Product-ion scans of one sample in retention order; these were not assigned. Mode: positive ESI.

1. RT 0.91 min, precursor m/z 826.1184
146.061; 0.02 | 188.071; 0.32 | 189.074; 0.05 | 205.099; 0.14 | 249.064; 0.03 | 250.066; 0.02 | 540.007; 0.03 | 622.028; 1.00 | 623.035; 0.15 | 624.030; 0.02

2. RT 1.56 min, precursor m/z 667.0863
540.011; 0.04 | 558.022; 0.10 | 622.029; 1.00 | 623.035; 0.12

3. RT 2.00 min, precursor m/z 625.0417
331.953; 0.01 | 393.972; 0.03 | 413.976; 0.02 | 415.973; 0.01 | 455.988; 0.03 | 475.993; 0.03 | 477.988; 0.05 | 540.005; 0.12 | 541.007; 0.01 | 558.017; 0.04 | 622.028; 1.00 | 623.031; 0.19

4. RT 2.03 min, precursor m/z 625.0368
393.970; 0.02 | 413.978; 0.01 | 415.973; 0.02 | 455.988; 0.02 | 475.994; 0.02 | 477.990; 0.05 | 540.006; 0.11 | 541.010; 0.01 | 558.018; 0.04 | 622.028; 1.00 | 623.032; 0.19

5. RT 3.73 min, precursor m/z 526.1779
196.943; 0.03 | 214.953; 0.03 | 351.167; 0.02 | 357.170; 0.01 | 369.174; 0.06 | 370.175; 0.02 | 375.190; 0.02 | 387.184; 0.10 | 388.186; 0.02 | 405.196; 0.06 | 423.208; 0.04 | 467.134; 0.02 | 485.152; 0.61 | 486.155; 0.15 | 487.153; 0.04 | 503.163; 1.00 | 504.165; 0.24 | 505.164; 0.08 | 506.160; 0.02 | 507.151; 0.02 | 521.176; 0.07 | 522.174; 0.02

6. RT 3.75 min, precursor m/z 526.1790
351.161; 0.06 | 369.177; 0.06 | 387.183; 0.14 | 393.188; 0.03 | 394.195; 0.03 | 405.200; 0.16 | 423.206; 0.05 | 467.149; 0.05 | 473.145; 0.03 | 485.153; 0.63 | 486.159; 0.14 | 487.154; 0.05 | 503.162; 1.00 | 504.165; 0.23 | 505.167; 0.09 | 521.174; 0.07

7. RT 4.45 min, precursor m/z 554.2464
148.004; 0.01 | 337.252; 0.01 | 395.264; 0.01 | 413.262; 0.01 | 484.250; 0.02 | 500.212; 0.02 | 501.220; 0.01 | 502.263; 0.01 | 518.232; 0.02 | 519.223; 0.01 | 520.274; 0.01 | 521.270; 0.01 | 536.238; 0.11 | 537.242; 0.03 | 538.229; 0.01 | 538.282; 0.01 | 554.246; 1.00

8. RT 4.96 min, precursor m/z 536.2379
224.099; 0.15 | 502.232; 0.19 | 520.245; 0.42 | 521.238; 0.15 | 536.237; 1.00

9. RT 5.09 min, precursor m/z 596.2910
299.141; 0.02 | 576.269; 0.02 | 578.280; 0.09 | 594.277; 0.36 | 596.293; 1.00

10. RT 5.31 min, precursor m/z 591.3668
124.076; 0.09 | 180.102; 1.00 | 181.105; 0.18 | 301.153; 0.07 | 303.172; 0.51 | 304.175; 0.12 | 343.173; 0.11 | 344.168; 0.05 | 468.247; 0.11

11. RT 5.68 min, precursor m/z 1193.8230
411.256; 0.02 | 412.251; 0.01 | 413.266; 1.00 | 414.272; 0.27 | 415.277; 0.05 | 416.274; 0.01 | 431.279; 0.03 | 803.543; 0.11 | 804.539; 0.06 | 805.553; 0.01

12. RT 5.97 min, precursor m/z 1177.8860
339.269; 0.06 | 340.273; 0.02 | 357.280; 1.00 | 358.283; 0.26 | 359.286; 0.03 | 373.274; 0.01 | 375.290; 0.19 | 376.293; 0.05 | 393.300; 0.02 | 767.583; 0.03 | 768.585; 0.02 | 785.592; 0.15 | 786.596; 0.08 | 787.599; 0.02

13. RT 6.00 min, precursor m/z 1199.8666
357.279; 0.01 | 413.267; 0.81 | 414.270; 0.23 | 415.282; 1.00 | 416.285; 0.26 | 417.288; 0.04 | 433.292; 0.13 | 434.296; 0.03 | 805.555; 0.03 | 806.559; 0.01 | 807.574; 0.16 | 808.577; 0.08 | 809.581; 0.02

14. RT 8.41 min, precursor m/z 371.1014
73.047; 0.26 | 91.056; 0.12 | 99.062; 0.07 | 149.048; 0.06 | 151.023; 0.06 | 225.046; 0.06 | 265.018; 0.06 | 267.000; 0.59 | 268.001; 0.21 | 268.979; 0.23 | 281.051; 0.25 | 283.029; 0.09 | 285.008; 1.00 | 286.010; 0.14 | 287.012; 0.06 | 299.062; 0.27 | 300.062; 0.05 | 303.018; 0.09 | 324.323; 0.08 | 331.302; 0.06 | 355.068; 0.10 | 368.421; 0.11

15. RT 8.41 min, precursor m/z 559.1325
73.047; 0.04 | 223.065; 0.06 | 224.066; 0.04 | 225.046; 0.08 | 226.064; 0.02 | 227.040; 0.04 | 268.996; 0.05 | 281.050; 0.02 | 283.054; 0.04 | 285.010; 0.02 | 287.010; 0.02 | 299.059; 0.02 | 300.065; 0.02 | 301.061; 0.05 | 355.073; 0.05 | 356.071; 0.04 | 357.069; 0.10 | 358.070; 0.05 | 371.101; 0.01 | 373.098; 0.01 | 559.131; 1.00

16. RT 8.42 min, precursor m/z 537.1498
73.048; 0.10 | 91.055; 0.05 | 149.046; 0.10 | 207.031; 0.10 | 223.065; 0.56 | 224.064; 0.13 | 225.043; 0.37 | 266.999; 0.49 | 267.999; 0.11 | 281.052; 0.26 | 285.010; 0.73 | 286.010; 0.18 | 287.004; 0.07 | 299.061; 0.45 | 300.063; 0.13 | 301.059; 0.08 | 303.021; 0.10 | 355.069; 1.00 | 356.070; 0.30 | 357.070; 0.18 | 363.169; 0.06 | 371.100; 0.12

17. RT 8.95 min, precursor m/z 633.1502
223.062; 0.06 | 225.059; 0.04 | 226.047; 0.02 | 227.041; 0.02 | 266.998; 0.04 | 281.050; 0.03 | 285.012; 0.03 | 286.008; 0.02 | 299.061; 0.04 | 300.064; 0.03 | 301.055; 0.03 | 343.017; 0.02 | 355.070; 0.09 | 356.072; 0.04 | 357.068; 0.11 | 358.067; 0.04 | 359.030; 0.02 | 361.028; 0.04 | 371.098; 0.02 | 372.099; 0.02 | 431.084; 0.03 | 633.150; 1.00

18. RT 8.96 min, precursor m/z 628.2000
73.047; 0.08 | 223.063; 0.37 | 224.066; 0.10 | 225.044; 0.17 | 267.000; 0.22 | 281.050; 0.16 | 285.011; 0.25 | 286.012; 0.08 | 297.079; 0.08 | 299.064; 0.26 | 300.062; 0.08 | 301.060; 0.07 | 341.016; 0.10 | 355.070; 1.00 | 356.072; 0.34 | 357.067; 0.18 | 359.030; 0.15 | 360.030; 0.07 | 371.102; 0.26 | 372.104; 0.09 | 373.094; 0.07 | 429.089; 0.10

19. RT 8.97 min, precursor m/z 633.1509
223.062; 0.07 | 224.065; 0.03 | 225.061; 0.04 | 267.000; 0.02 | 268.001; 0.02 | 268.997; 0.02 | 281.054; 0.03 | 282.053; 0.02 | 283.052; 0.03 | 285.012; 0.03 | 286.011; 0.03 | 287.008; 0.04 | 299.063; 0.06 | 300.063; 0.02 | 301.060; 0.03 | 355.069; 0.06 | 356.072; 0.07 | 357.067; 0.10 | 358.069; 0.04 | 361.030; 0.03 | 373.098; 0.02 | 633.150; 1.00

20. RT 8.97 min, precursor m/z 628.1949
73.047; 0.14 | 149.046; 0.06 | 223.064; 0.55 | 224.065; 0.12 | 225.044; 0.21 | 266.999; 0.16 | 268.000; 0.08 | 281.051; 0.20 | 285.010; 0.30 | 286.011; 0.08 | 299.061; 0.40 | 300.063; 0.10 | 301.060; 0.07 | 341.018; 0.15 | 355.069; 1.00 | 356.071; 0.31 | 357.069; 0.20 | 359.030; 0.20 | 371.101; 0.14 | 372.106; 0.07 | 373.093; 0.08 | 429.085; 0.07

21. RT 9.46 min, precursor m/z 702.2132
73.047; 0.08 | 149.045; 0.08 | 223.064; 0.35 | 224.065; 0.10 | 225.045; 0.16 | 267.001; 0.14 | 281.052; 0.24 | 282.053; 0.09 | 285.010; 0.26 | 297.081; 0.14 | 299.062; 0.36 | 341.022; 0.18 | 355.070; 1.00 | 356.071; 0.36 | 357.068; 0.22 | 359.029; 0.36 | 360.029; 0.11 | 371.101; 0.35 | 372.102; 0.11 | 429.089; 0.25 | 430.087; 0.08 | 445.121; 0.12

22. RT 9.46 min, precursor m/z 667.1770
147.066; 0.13 | 149.045; 0.31 | 167.054; 0.18 | 207.033; 0.12 | 221.086; 0.24 | 225.044; 0.29 | 239.096; 0.29 | 267.001; 0.15 | 281.050; 0.15 | 285.009; 0.24 | 299.064; 0.25 | 311.297; 0.27 | 312.297; 0.13 | 341.017; 0.52 | 342.018; 0.21 | 343.015; 0.14 | 355.070; 0.31 | 356.071; 0.16 | 359.029; 1.00 | 360.029; 0.35 | 361.028; 0.24 | 429.087; 0.35

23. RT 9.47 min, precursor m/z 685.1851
149.045; 0.14 | 167.056; 0.13 | 223.064; 0.46 | 225.042; 0.18 | 267.000; 0.14 | 281.054; 0.15 | 285.010; 0.39 | 299.061; 0.32 | 341.020; 0.43 | 342.021; 0.16 | 343.014; 0.11 | 355.071; 1.00 | 356.071; 0.34 | 357.068; 0.16 | 359.028; 0.63 | 360.030; 0.25 | 361.026; 0.17 | 371.103; 0.23 | 429.091; 0.32 | 430.091; 0.16 | 431.090; 0.15 | 445.119; 0.13

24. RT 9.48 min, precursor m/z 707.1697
223.066; 0.04 | 224.066; 0.03 | 225.057; 0.02 | 268.998; 0.02 | 282.053; 0.02 | 285.010; 0.04 | 287.006; 0.03 | 299.068; 0.04 | 300.063; 0.03 | 301.055; 0.03 | 355.070; 0.06 | 356.071; 0.06 | 357.069; 0.09 | 358.070; 0.04 | 359.031; 0.03 | 360.029; 0.02 | 361.028; 0.02 | 371.102; 0.02 | 373.099; 0.03 | 429.090; 0.02 | 431.087; 0.05 | 707.168; 1.00

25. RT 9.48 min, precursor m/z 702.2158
73.044; 0.08 | 149.043; 0.10 | 207.032; 0.08 | 223.063; 0.46 | 224.065; 0.11 | 225.044; 0.15 | 267.000; 0.14 | 281.051; 0.21 | 282.053; 0.08 | 285.011; 0.24 | 286.015; 0.09 | 299.063; 0.34 | 300.062; 0.12 | 341.017; 0.16 | 355.070; 1.00 | 356.070; 0.35 | 357.071; 0.17 | 359.029; 0.37 | 360.030; 0.15 | 371.100; 0.23 | 429.092; 0.24 | 430.087; 0.08

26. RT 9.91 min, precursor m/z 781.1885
223.064; 0.08 | 225.041; 0.03 | 225.063; 0.03 | 281.051; 0.03 | 282.054; 0.03 | 285.011; 0.03 | 299.064; 0.08 | 300.062; 0.04 | 301.060; 0.03 | 341.016; 0.03 | 342.015; 0.03 | 355.071; 0.15 | 356.071; 0.09 | 357.068; 0.11 | 358.071; 0.04 | 359.029; 0.04 | 360.027; 0.03 | 361.026; 0.04 | 372.102; 0.04 | 373.100; 0.07 | 431.086; 0.04 | 781.188; 1.00

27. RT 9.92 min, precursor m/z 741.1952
147.066; 0.12 | 149.045; 0.38 | 167.056; 0.23 | 221.084; 0.17 | 225.042; 0.17 | 239.095; 0.31 | 281.052; 0.54 | 282.051; 0.09 | 285.010; 0.10 | 299.061; 1.00 | 300.063; 0.25 | 301.059; 0.14 | 326.968; 0.10 | 341.018; 0.23 | 344.978; 0.14 | 355.071; 0.24 | 359.030; 0.47 | 360.029; 0.18 | 361.028; 0.13 | 415.036; 0.23 | 416.040; 0.10 | 429.088; 0.12

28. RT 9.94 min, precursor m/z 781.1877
149.046; 0.03 | 223.063; 0.05 | 224.062; 0.03 | 285.013; 0.05 | 287.007; 0.04 | 299.063; 0.07 | 300.063; 0.05 | 301.061; 0.05 | 342.019; 0.03 | 343.015; 0.04 | 355.070; 0.15 | 356.073; 0.10 | 357.069; 0.15 | 358.071; 0.04 | 359.032; 0.05 | 360.030; 0.04 | 361.027; 0.05 | 371.103; 0.04 | 372.103; 0.03 | 373.098; 0.03 | 431.086; 0.03 | 781.188; 1.00

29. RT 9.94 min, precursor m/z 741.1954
73.047; 0.11 | 147.066; 0.15 | 149.044; 0.36 | 167.056; 0.18 | 221.084; 0.17 | 225.043; 0.20 | 239.095; 0.21 | 281.051; 0.37 | 282.052; 0.15 | 285.011; 0.11 | 299.063; 1.00 | 300.063; 0.27 | 301.059; 0.11 | 341.018; 0.28 | 344.978; 0.17 | 355.069; 0.20 | 359.030; 0.49 | 360.029; 0.16 | 361.026; 0.11 | 415.036; 0.32 | 416.039; 0.13 | 429.089; 0.15

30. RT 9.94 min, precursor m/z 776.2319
149.045; 0.08 | 167.055; 0.08 | 223.063; 0.30 | 224.066; 0.07 | 225.046; 0.13 | 267.001; 0.08 | 281.052; 0.22 | 285.010; 0.22 | 297.081; 0.10 | 299.061; 0.37 | 300.062; 0.08 | 341.017; 0.17 | 355.070; 1.00 | 356.071; 0.37 | 357.068; 0.19 | 359.029; 0.35 | 360.027; 0.10 | 371.102; 0.34 | 372.104; 0.13 | 373.088; 0.09 | 429.091; 0.26 | 430.086; 0.09

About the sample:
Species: Acinonyx jubatus
MS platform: maXis
Preparation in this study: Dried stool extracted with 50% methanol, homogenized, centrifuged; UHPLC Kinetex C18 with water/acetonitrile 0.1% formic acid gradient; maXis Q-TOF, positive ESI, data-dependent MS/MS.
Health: healthy
Material: feces
Time: day 3 of diet change
Data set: SEED - Cheetah diet / liver necrosis study
Keywords: cheetah, liver, diet, food, fecal
